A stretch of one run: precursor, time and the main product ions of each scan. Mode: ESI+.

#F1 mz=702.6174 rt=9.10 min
99.084 (862) 105.034 (828) 107.084 (828) 119.088 (897) 123.112 (828) 133.101 (862) 164.079 (966) 173.150 (1448) 183.217 (1035) 235.172 (897) 246.229 (1000) 269.252 (1379) 291.217 (862) 295.221 (966) 308.266 (1379) 309.276 (9209) 310.286 (1689) 311.293 (1448) 343.155 (1035) 351.239 (931) 361.232 (1035) 365.134 (8550) 377.199 (828) 395.810 (828) 400.233 (931) 405.328 (897) 419.237 (1310) 437.341 (828) 477.340 (1104) 503.389 (1724) 685.600 (1104) 687.582 (931) 699.495 (1345) 700.520 (862) 700.607 (1483) 702.620 (10000)

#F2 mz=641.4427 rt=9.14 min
115.113 (382) 173.153 (623) 214.152 (842) 231.195 (467) 243.174 (283) 255.156 (241) 272.192 (453) 301.216 (333) 309.279 (241) 311.208 (262) 369.263 (616) 411.364 (488) 427.295 (304) 605.478 (212) 622.420 (205) 629.451 (467) 629.956 (594) 630.450 (552) 637.966 (9438) 638.036 (319) 638.468 (10000) 638.540 (1055) 638.968 (4048) 639.470 (1649) 639.536 (424) 641.448 (2874)

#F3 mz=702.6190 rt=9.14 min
105.034 (561) 117.090 (610) 118.095 (561) 135.115 (927) 141.118 (659) 163.077 (2000) 208.103 (585) 212.187 (659) 213.169 (1195) 231.193 (781) 233.176 (585) 244.172 (585) 270.252 (634) 283.263 (927) 289.233 (854) 291.199 (561) 307.262 (1390) 309.278 (7271) 310.283 (2512) 311.217 (561) 327.756 (659) 359.797 (634) 361.229 (975) 362.215 (585) 365.134 (10000) 388.288 (781) 392.798 (781) 415.222 (561) 483.856 (561) 504.407 (585) 549.420 (561) 607.945 (659) 643.525 (561) 699.538 (1195) 700.537 (1000) 702.626 (6636)

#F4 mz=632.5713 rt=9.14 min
115.110 (3540) 117.090 (1536) 173.153 (10000) 174.156 (858) 175.131 (1148) 203.163 (664) 212.178 (733) 231.196 (5005) 232.189 (955) 233.174 (2019) 241.202 (664) 249.207 (1121) 269.718 (3113) 270.223 (899) 283.263 (2200) 284.271 (1272) 289.235 (1853) 291.214 (858) 298.738 (2656) 299.239 (1010) 307.744 (760) 327.759 (927) 328.264 (636) 347.276 (2200) 349.254 (706) 387.275 (664) 405.322 (2959) 422.345 (664) 424.328 (719) 433.343 (650) 463.362 (1313) 472.870 (677) 521.402 (706) 615.545 (677) 626.975 (2366) 627.474 (1840)

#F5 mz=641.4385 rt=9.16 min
115.111 (787) 167.108 (444) 173.153 (736) 214.159 (495) 231.192 (685) 233.173 (533) 272.201 (533) 272.700 (609) 275.173 (457) 283.258 (711) 290.228 (482) 293.214 (457) 301.218 (533) 310.285 (546) 311.221 (546) 388.276 (444) 431.282 (444) 559.391 (482) 605.467 (419) 623.483 (419) 625.490 (419) 629.450 (546) 629.956 (724) 630.455 (685) 637.544 (927) 637.969 (8670) 638.469 (10000) 638.530 (1371) 638.969 (5076) 639.470 (2843) 639.544 (520) 641.448 (4735)

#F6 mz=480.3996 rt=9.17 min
94.036 (481) 105.068 (801) 107.087 (458) 111.043 (3340) 117.064 (435) 121.064 (526) 121.100 (595) 125.060 (458) 128.057 (572) 133.102 (824) 136.083 (435) 137.059 (526) 139.002 (481) 141.112 (1465) 143.084 (663) 151.111 (504) 155.064 (549) 161.097 (1923) 165.132 (481) 177.112 (549) 179.105 (10000) 180.112 (801) 181.116 (435) 197.113 (549) 199.119 (504) 208.025 (435) 217.072 (572) 222.120 (458) 227.084 (526) 241.155 (526) 275.051 (481) 299.097 (526) 309.225 (526) 337.099 (549) 444.375 (458) 478.196 (458)

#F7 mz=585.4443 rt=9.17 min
141.113 (797) 173.149 (1063) 189.125 (764) 195.097 (864) 203.103 (764) 213.111 (1295) 247.241 (930) 251.183 (897) 269.723 (930) 283.267 (1395) 284.280 (897) 293.207 (1063) 295.170 (831) 295.192 (1329) 303.160 (1229) 305.165 (997) 317.169 (1594) 320.332 (764) 388.315 (897) 397.358 (764) 411.362 (10000) 412.153 (764) 412.364 (4087) 413.369 (1694) 505.428 (797) 529.399 (831) 539.408 (797) 565.539 (831) 565.917 (831) 571.464 (797) 579.850 (764) 580.776 (897) 581.076 (831) 582.404 (797) 582.469 (1727) 583.437 (797)

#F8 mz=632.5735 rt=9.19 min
115.070 (849) 115.110 (2043) 117.089 (1321) 143.082 (755) 159.141 (723) 173.154 (3584) 175.131 (723) 185.136 (818) 207.100 (723) 212.102 (818) 231.195 (2766) 233.175 (944) 244.175 (818) 252.196 (881) 260.138 (786) 270.222 (975) 279.231 (723) 283.263 (10000) 284.266 (2484) 289.239 (2075) 290.224 (723) 298.737 (723) 333.166 (755) 356.779 (881) 359.262 (849) 365.144 (818) 433.352 (1038) 463.356 (1100) 544.380 (755) 554.408 (786) 612.478 (818) 615.555 (1195) 626.968 (1447) 627.474 (1163) 631.023 (755) 632.581 (2893)

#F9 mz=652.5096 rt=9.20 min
105.069 (461) 112.091 (482) 124.077 (545) 139.110 (482) 141.110 (482) 173.118 (461) 183.102 (566) 186.119 (503) 213.161 (692) 227.204 (461) 233.165 (482) 239.146 (524) 309.166 (482) 311.926 (461) 320.759 (524) 323.203 (461) 323.303 (482) 324.298 (503) 334.247 (461) 337.103 (10000) 338.108 (2244) 339.109 (797) 339.219 (503) 361.236 (2013) 362.237 (1153) 365.140 (944) 370.193 (524) 371.235 (859) 379.249 (713) 461.425 (524) 481.318 (755) 494.444 (524) 646.984 (566) 650.427 (482) 650.477 (503) 652.516 (1132)

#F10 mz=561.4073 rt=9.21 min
123.045 (728) 149.133 (766) 161.082 (804) 205.088 (804) 211.177 (996) 221.206 (804) 251.123 (728) 255.228 (843) 269.249 (1494) 277.202 (766) 278.242 (728) 279.125 (766) 280.255 (766) 304.679 (766) 324.294 (881) 330.853 (1073) 337.104 (728) 338.103 (804) 345.225 (843) 365.191 (804) 439.381 (766) 479.362 (804) 498.475 (804) 501.240 (766) 505.388 (958) 511.395 (843) 517.383 (728) 519.284 (728) 521.420 (766) 523.425 (1188) 527.211 (728) 543.483 (651) 544.511 (690) 558.385 (728) 559.414 (1302) 561.412 (10000)

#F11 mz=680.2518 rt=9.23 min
115.072 (209) 119.086 (209) 127.040 (236) 149.135 (218) 165.094 (209) 167.110 (281) 204.141 (218) 211.168 (281) 214.159 (290) 226.199 (209) 241.199 (236) 283.265 (1396) 284.267 (490) 306.222 (227) 337.041 (245) 337.104 (5088) 338.110 (1278) 343.223 (417) 356.779 (218) 363.250 (725) 365.135 (10000) 366.137 (2703) 367.144 (571) 379.243 (254) 399.212 (218) 477.370 (281) 613.453 (218) 641.469 (209) 663.459 (435) 675.252 (317) 676.609 (652) 677.134 (263) 677.490 (335) 677.604 (245) 678.552 (308) 678.602 (345)

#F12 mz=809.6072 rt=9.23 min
115.110 (2368) 117.091 (1354) 127.112 (1203) 145.119 (1128) 159.103 (902) 173.152 (2330) 175.135 (1015) 185.128 (1165) 207.140 (865) 233.173 (1504) 269.719 (902) 283.263 (9849) 284.266 (1316) 307.256 (902) 311.302 (1053) 335.222 (1053) 347.279 (1542) 365.133 (3572) 388.276 (902) 444.296 (977) 571.403 (1053) 612.916 (940) 750.181 (902) 751.472 (977) 805.643 (1090) 806.584 (1241) 806.687 (902) 807.075 (940) 807.570 (1804) 808.043 (1278) 809.614 (10000)

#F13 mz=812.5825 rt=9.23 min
115.111 (1476) 117.091 (1624) 123.076 (886) 123.121 (1033) 133.085 (812) 173.153 (3320) 189.112 (886) 221.135 (886) 231.190 (1882) 233.176 (1033) 260.238 (2140) 266.175 (922) 283.263 (2693) 284.264 (1587) 289.240 (1292) 337.101 (1624) 365.137 (2620) 365.788 (1033) 366.132 (812) 422.257 (959) 427.306 (1439) 440.236 (812) 482.373 (1439) 548.368 (812) 561.405 (1292) 717.502 (922) 731.622 (812) 807.678 (996) 808.686 (2324) 808.871 (1070) 809.136 (1070) 809.614 (10000) 810.118 (8413) 810.561 (959) 810.620 (4097) 812.593 (8193)

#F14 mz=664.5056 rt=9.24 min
117.089 (521) 173.152 (753) 176.134 (521) 203.140 (753) 233.174 (598) 269.716 (521) 311.289 (637) 365.138 (618) 368.264 (540) 391.228 (579) 395.358 (618) 619.426 (637) 646.540 (714) 647.516 (618) 655.478 (579) 655.987 (1042) 656.175 (521) 656.499 (734) 656.990 (540) 660.966 (714) 661.464 (637) 661.479 (1390) 661.502 (811) 661.518 (1158) 661.623 (772) 661.842 (598) 662.172 (753) 662.462 (598) 662.499 (1177) 662.508 (1235) 662.529 (1564) 662.587 (676) 662.855 (908) 664.512 (10000)

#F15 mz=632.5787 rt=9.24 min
121.106 (754) 135.081 (580) 140.903 (638) 167.103 (609) 173.118 (580) 173.150 (638) 177.131 (724) 180.107 (696) 197.085 (638) 227.195 (754) 231.193 (1044) 246.158 (696) 269.726 (1246) 283.262 (10000) 284.264 (3276) 285.270 (1536) 309.267 (609) 309.291 (667) 317.166 (667) 327.772 (638) 335.178 (609) 337.139 (609) 341.262 (724) 347.271 (1130) 365.136 (1044) 371.315 (667) 433.345 (1305) 487.370 (638) 552.439 (667) 599.460 (609) 611.500 (724) 615.550 (1652) 629.490 (782) 630.478 (812) 630.594 (667) 632.579 (6201)

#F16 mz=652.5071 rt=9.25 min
100.086 (503) 103.065 (525) 121.102 (525) 123.090 (525) 134.107 (503) 139.119 (525) 144.090 (503) 149.094 (503) 157.103 (569) 173.111 (503) 173.154 (547) 181.122 (591) 193.116 (525) 204.152 (503) 242.141 (657) 279.207 (700) 283.268 (1772) 287.198 (591) 322.281 (525) 337.104 (10000) 338.104 (2189) 339.108 (1138) 361.236 (1882) 362.240 (1028) 367.276 (613) 371.240 (635) 379.246 (1816) 380.247 (591) 401.229 (635) 411.363 (1226) 412.365 (657) 413.377 (503) 462.331 (503) 517.854 (525) 649.564 (613) 650.535 (766)

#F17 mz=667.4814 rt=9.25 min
101.061 (821) 115.110 (1915) 118.095 (942) 137.138 (699) 173.156 (1763) 175.113 (729) 193.116 (699) 256.123 (760) 270.265 (790) 286.962 (821) 290.221 (821) 298.733 (821) 340.341 (790) 347.276 (1003) 357.294 (881) 365.131 (1367) 463.418 (729) 616.599 (760) 651.686 (699) 655.992 (1611) 657.003 (1064) 657.439 (729) 659.474 (729) 663.556 (729) 664.006 (1033) 664.159 (760) 664.508 (10000) 664.697 (1003) 665.009 (7539) 665.156 (760) 665.510 (3647) 665.555 (2097) 667.488 (9878)

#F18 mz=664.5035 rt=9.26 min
99.082 (328) 115.110 (753) 117.091 (1019) 173.154 (1481) 211.134 (328) 233.175 (437) 327.759 (328) 351.122 (388) 365.128 (437) 366.141 (486) 408.304 (328) 411.346 (400) 495.249 (413) 559.922 (364) 655.997 (1687) 656.498 (1056) 657.011 (595) 658.125 (328) 658.466 (570) 658.974 (497) 660.453 (449) 660.608 (376) 661.464 (413) 661.523 (400) 661.537 (352) 661.616 (400) 662.463 (376) 662.517 (558) 662.965 (449) 664.508 (10000)

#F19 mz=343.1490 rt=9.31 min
105.032 (4492) 106.039 (1631) 163.074 (10000) 164.073 (615) 165.076 (585) 181.122 (1016) 211.138 (615) 223.141 (585) 227.159 (585) 247.016 (585) 249.182 (646) 261.127 (585) 293.233 (739) 301.147 (615) 302.145 (739) 341.266 (1016) 341.391 (585)

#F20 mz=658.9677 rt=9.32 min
115.112 (1594) 117.089 (2971) 133.087 (1196) 173.153 (5977) 174.154 (1812) 214.156 (1377) 231.196 (2537) 233.175 (1305) 243.176 (1594) 250.209 (1123) 251.183 (1414) 269.250 (1703) 269.719 (2174) 270.218 (1703) 283.267 (1414) 289.238 (1232) 301.223 (1449) 307.262 (1196) 309.276 (10000) 310.278 (1666) 311.295 (1232) 312.297 (2610) 327.760 (1957) 328.259 (1486) 330.243 (1631) 337.104 (1957) 371.238 (1486) 387.262 (1340) 401.226 (3442) 402.233 (1414) 655.506 (1340) 655.995 (8042) 656.168 (1123) 656.500 (9058) 656.999 (4094) 658.972 (4385)

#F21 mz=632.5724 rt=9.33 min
95.088 (690) 99.046 (583) 109.099 (583) 111.047 (690) 115.114 (637) 133.085 (690) 174.159 (663) 175.139 (583) 207.143 (610) 214.160 (583) 269.246 (583) 283.260 (10000) 284.264 (2732) 298.733 (663) 303.236 (637) 309.279 (583) 341.267 (955) 365.132 (928) 373.114 (690) 375.186 (610) 433.350 (1884) 434.349 (1353) 459.357 (583) 461.259 (557) 503.437 (557) 505.380 (610) 549.420 (557) 596.534 (583) 613.955 (663) 615.560 (637) 617.576 (610) 624.955 (637) 627.467 (743) 630.441 (902) 630.483 (875) 630.558 (557)

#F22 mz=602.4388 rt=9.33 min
91.053 (2223) 115.055 (2557) 131.083 (2223) 183.212 (2778) 213.161 (2445) 215.165 (2445) 226.956 (2223) 227.128 (4001) 233.174 (2223) 245.134 (2999) 261.108 (5999) 269.246 (3556) 299.245 (2223) 302.227 (2778) 317.174 (10000) 320.232 (2334) 325.290 (2889) 328.334 (2223) 331.244 (2223) 352.362 (2778) 365.141 (6782) 367.151 (2334) 397.363 (2445) 403.342 (2667) 412.359 (3780) 417.242 (2778) 437.333 (2334) 547.470 (2334) 553.471 (2557) 567.460 (4001) 568.471 (2445) 583.500 (2445) 588.531 (5778) 599.418 (2778) 600.470 (2334) 602.444 (8666)

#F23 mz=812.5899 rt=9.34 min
115.111 (751) 116.114 (718) 117.092 (1251) 173.152 (1614) 174.153 (791) 175.130 (613) 176.134 (307) 231.193 (331) 233.173 (589) 283.262 (872) 284.262 (355) 285.266 (291) 327.751 (323) 337.100 (274) 365.132 (508) 366.140 (339) 371.238 (282) 427.302 (428) 429.281 (299) 430.294 (315) 485.334 (420) 499.347 (549) 504.361 (339) 556.440 (274) 646.539 (250) 801.106 (387) 802.104 (396) 808.690 (492) 809.472 (291) 809.614 (8804) 810.115 (10000) 810.618 (4343) 810.716 (371) 812.596 (5649)

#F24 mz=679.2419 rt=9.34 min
175.143 (275) 231.194 (285) 233.173 (324) 255.232 (804) 256.234 (314) 267.160 (461) 269.726 (285) 272.200 (402) 277.182 (265) 283.262 (1835) 284.263 (314) 291.209 (275) 299.741 (245) 301.723 (265) 337.104 (5518) 338.105 (1550) 339.114 (500) 339.276 (245) 345.200 (255) 365.136 (10000) 365.687 (255) 366.139 (3533) 367.143 (422) 375.217 (285) 379.250 (510) 383.147 (314) 447.301 (265) 658.540 (275) 663.473 (304) 664.455 (461) 667.874 (285) 675.457 (412) 676.603 (1757) 677.452 (952) 677.540 (275) 677.610 (667)

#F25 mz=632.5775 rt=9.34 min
107.088 (627) 109.101 (652) 114.095 (574) 115.111 (1097) 117.088 (548) 133.088 (601) 147.115 (652) 160.135 (627) 194.115 (705) 212.158 (574) 231.195 (548) 243.163 (601) 280.236 (705) 281.253 (574) 283.261 (10000) 284.268 (1958) 285.249 (574) 289.236 (574) 297.154 (601) 298.742 (705) 324.319 (601) 325.268 (548) 339.260 (574) 341.196 (548) 346.209 (574) 371.276 (705) 433.353 (1515) 439.827 (705) 487.324 (705) 488.318 (679) 502.371 (574) 616.551 (705) 629.461 (809) 629.505 (836) 630.460 (1018) 632.576 (4438)

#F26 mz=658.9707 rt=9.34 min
115.112 (1393) 117.092 (1393) 173.152 (9966) 174.154 (1929) 175.131 (2036) 231.195 (2856) 233.171 (1285) 250.194 (1143) 269.715 (1428) 270.214 (1750) 272.696 (964) 283.262 (1071) 289.239 (2500) 298.744 (1214) 307.263 (1893) 307.741 (1714) 308.265 (1214) 309.277 (5356) 310.283 (1143) 311.292 (1964) 327.759 (1214) 356.777 (1465) 357.283 (1893) 401.232 (2964) 403.244 (1357) 637.151 (1000) 643.522 (1214) 655.995 (10000) 656.500 (7534) 657.001 (5181) 657.468 (1857) 658.976 (2322)

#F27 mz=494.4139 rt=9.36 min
95.090 (518) 99.043 (1235) 101.058 (938) 105.032 (1160) 105.070 (2000) 107.088 (692) 109.066 (494) 119.086 (839) 120.086 (518) 133.062 (469) 133.101 (2321) 134.105 (469) 142.083 (593) 147.117 (395) 151.072 (593) 153.087 (469) 157.104 (1260) 163.072 (1160) 175.109 (1803) 176.116 (1333) 177.136 (617) 183.037 (617) 193.123 (10000) 194.126 (741) 195.135 (543) 205.102 (518) 239.153 (469) 297.276 (1235) 309.194 (593) 327.064 (469) 345.215 (617) 449.383 (692) 494.410 (543)

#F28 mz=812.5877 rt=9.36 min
115.111 (1152) 117.090 (852) 157.119 (581) 173.153 (2565) 174.157 (381) 175.133 (431) 176.135 (591) 231.193 (531) 233.175 (812) 245.142 (401) 283.263 (1874) 284.261 (481) 327.296 (401) 337.103 (752) 348.291 (351) 485.349 (351) 499.377 (752) 500.342 (341) 643.420 (321) 801.099 (341) 801.600 (732) 802.103 (321) 803.573 (331) 804.091 (341) 808.686 (762) 809.614 (10000) 809.689 (762) 810.116 (9482) 810.616 (7098) 812.595 (9210)

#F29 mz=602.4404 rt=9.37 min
91.056 (333) 93.063 (291) 98.066 (388) 109.101 (638) 131.083 (291) 147.117 (305) 159.083 (402) 163.149 (347) 173.100 (305) 176.113 (333) 187.152 (305) 211.142 (305) 213.170 (319) 233.183 (499) 243.173 (333) 253.179 (319) 257.239 (347) 264.188 (458) 272.200 (374) 282.711 (319) 317.171 (1179) 318.169 (374) 327.301 (305) 351.896 (374) 365.137 (416) 408.979 (319) 410.722 (333) 411.362 (10000) 412.364 (6851) 413.367 (901) 414.375 (486) 587.543 (305) 587.618 (347) 599.430 (319) 600.447 (555) 602.443 (2080)

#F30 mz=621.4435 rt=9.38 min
115.111 (2288) 120.080 (886) 141.113 (959) 151.119 (886) 151.155 (959) 165.092 (886) 168.110 (886) 173.152 (1919) 175.132 (2399) 192.170 (996) 195.100 (1439) 214.155 (1107) 227.201 (1587) 229.208 (959) 231.193 (1292) 233.176 (1771) 251.174 (1033) 269.719 (886) 277.177 (1365) 289.237 (1328) 295.191 (2435) 298.788 (922) 301.209 (1587) 319.244 (1033) 331.237 (1033) 365.130 (1328) 366.142 (1403) 419.980 (922) 463.362 (996) 559.434 (959) 588.531 (1255) 589.525 (922) 617.508 (1070) 619.450 (2103) 619.528 (2472) 621.446 (10000)

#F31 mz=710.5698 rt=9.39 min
111.119 (155) 117.093 (246) 119.084 (174) 133.086 (187) 155.108 (174) 175.099 (155) 177.112 (168) 185.139 (168) 187.140 (155) 214.172 (168) 233.178 (200) 261.165 (174) 298.729 (174) 313.313 (323) 323.288 (400) 323.360 (168) 347.279 (155) 357.335 (381) 361.232 (233) 364.956 (161) 365.136 (10000) 366.138 (3386) 367.139 (510) 377.229 (194) 507.410 (265) 551.450 (459) 610.497 (181) 659.550 (297) 660.496 (161) 660.545 (258) 696.542 (161) 697.550 (200) 707.456 (200) 707.579 (730) 708.585 (588) 710.577 (1705)

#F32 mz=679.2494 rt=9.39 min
105.069 (176) 111.083 (176) 115.074 (191) 117.088 (267) 136.087 (176) 151.072 (176) 179.107 (183) 185.127 (176) 195.126 (183) 201.135 (191) 215.145 (183) 227.123 (191) 239.165 (336) 243.182 (199) 255.236 (344) 259.174 (199) 261.213 (229) 269.718 (191) 283.263 (1054) 295.190 (267) 317.237 (229) 328.262 (214) 331.208 (206) 337.102 (4919) 338.106 (1146) 365.136 (10000) 366.138 (2498) 367.136 (352) 417.299 (199) 490.465 (183) 647.485 (183) 675.980 (183) 676.610 (405) 677.454 (344) 677.524 (405) 677.589 (313)

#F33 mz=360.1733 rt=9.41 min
105.033 (3191) 106.036 (110) 107.043 (150) 107.960 (115) 111.081 (127) 158.962 (127) 163.075 (10000) 164.078 (1541) 165.081 (225) 209.151 (110) 221.114 (133) 296.041 (144) 319.166 (156) 325.189 (127) 328.219 (121) 358.290 (115)

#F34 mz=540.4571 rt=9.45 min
99.044 (547) 101.061 (516) 105.070 (391) 107.051 (438) 109.100 (516) 111.043 (406) 114.062 (406) 115.111 (422) 119.083 (1078) 133.099 (844) 147.115 (781) 157.104 (406) 175.112 (1266) 193.121 (3687) 194.130 (734) 195.129 (453) 197.185 (469) 199.130 (406) 211.132 (10000) 212.135 (1781) 213.133 (750) 229.139 (422) 238.255 (672) 250.251 (1578) 251.262 (391) 268.260 (609) 282.283 (453) 283.169 (406) 466.341 (406) 504.478 (547) 505.429 (641) 522.489 (1172) 523.492 (750) 524.492 (578) 538.438 (562) 538.540 (453)

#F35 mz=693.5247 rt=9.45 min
117.089 (855) 133.083 (1003) 171.105 (930) 173.155 (1636) 174.151 (1450) 175.132 (1115) 201.138 (967) 228.065 (855) 255.230 (1525) 272.196 (855) 283.263 (2119) 297.276 (1301) 298.280 (1561) 309.281 (1190) 340.778 (1003) 360.233 (1078) 363.253 (930) 365.130 (892) 381.112 (1970) 382.122 (1338) 398.982 (855) 412.360 (855) 426.364 (967) 471.288 (892) 676.604 (1078) 685.515 (967) 687.483 (1003) 687.786 (967) 689.457 (930) 689.552 (1152) 690.504 (1636) 690.587 (2156) 690.656 (2156) 691.519 (1525) 691.587 (1934) 693.530 (10000)

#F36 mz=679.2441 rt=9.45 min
127.072 (213) 133.106 (222) 148.117 (213) 185.133 (231) 186.119 (249) 189.090 (222) 203.177 (276) 233.177 (445) 236.152 (213) 239.165 (338) 251.127 (213) 256.231 (213) 283.261 (285) 293.206 (240) 300.209 (222) 301.230 (213) 309.278 (329) 327.755 (213) 337.104 (4539) 338.106 (1583) 341.678 (258) 359.226 (285) 361.226 (320) 365.135 (10000) 366.137 (3318) 379.249 (267) 388.288 (222) 394.799 (222) 590.431 (222) 663.459 (249) 664.463 (311) 675.485 (231) 675.527 (222) 676.537 (231) 676.608 (507) 677.577 (427)

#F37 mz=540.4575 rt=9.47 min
99.042 (577) 101.059 (374) 116.115 (390) 123.079 (452) 125.056 (437) 127.072 (374) 129.053 (562) 133.099 (593) 163.077 (452) 165.125 (609) 175.113 (687) 184.139 (421) 188.102 (406) 193.120 (2559) 194.123 (577) 195.141 (484) 202.158 (406) 209.122 (406) 211.132 (10000) 211.226 (484) 212.134 (2075) 213.141 (390) 227.192 (406) 233.177 (406) 237.147 (530) 250.254 (1139) 253.271 (484) 257.254 (406) 325.208 (390) 493.419 (421) 504.481 (936) 505.418 (577) 522.489 (1685) 523.432 (515) 523.492 (1466) 538.536 (499)

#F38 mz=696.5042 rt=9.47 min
115.111 (982) 117.091 (1277) 173.151 (806) 175.137 (550) 231.192 (1179) 233.176 (629) 241.202 (491) 269.717 (570) 281.242 (511) 283.262 (1395) 291.218 (746) 309.274 (629) 337.105 (786) 351.216 (629) 359.764 (530) 381.113 (904) 385.812 (609) 640.463 (491) 663.509 (491) 685.021 (1022) 685.526 (943) 693.530 (10000) 693.647 (629) 694.032 (9766) 694.534 (3577) 694.644 (806) 696.513 (6387)

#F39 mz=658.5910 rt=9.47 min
105.030 (591) 113.059 (1285) 136.081 (617) 161.121 (694) 161.138 (694) 173.152 (591) 185.136 (668) 194.157 (591) 203.179 (591) 255.231 (1311) 283.263 (1003) 298.730 (797) 307.257 (925) 309.277 (10000) 310.282 (3445) 315.116 (617) 319.191 (977) 321.251 (617) 325.301 (643) 337.239 (617) 349.260 (591) 397.379 (771) 436.781 (643) 459.367 (720) 556.405 (771) 556.888 (668) 583.471 (797) 621.461 (874) 641.555 (745) 643.979 (874) 654.567 (745) 655.502 (1722) 656.490 (1825) 656.556 (694) 656.599 (797) 658.592 (3677)

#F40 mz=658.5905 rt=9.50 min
105.067 (750) 137.092 (822) 147.110 (822) 153.090 (750) 204.152 (893) 221.126 (750) 225.076 (893) 233.166 (822) 255.231 (1250) 259.199 (750) 269.246 (750) 272.197 (750) 283.271 (1750) 284.264 (893) 297.277 (786) 298.736 (1000) 299.727 (786) 309.279 (10000) 310.281 (3501) 311.285 (1465) 312.295 (1107) 328.277 (893) 331.244 (893) 334.749 (1393) 345.207 (857) 353.307 (786) 459.371 (1214) 460.372 (1179) 462.785 (822) 509.468 (786) 621.504 (1000) 641.581 (1036) 642.576 (964) 655.457 (857) 656.507 (1678) 658.600 (7427)

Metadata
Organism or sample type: Homo sapiens
Acquired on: maXis
Material: skin swab
Title: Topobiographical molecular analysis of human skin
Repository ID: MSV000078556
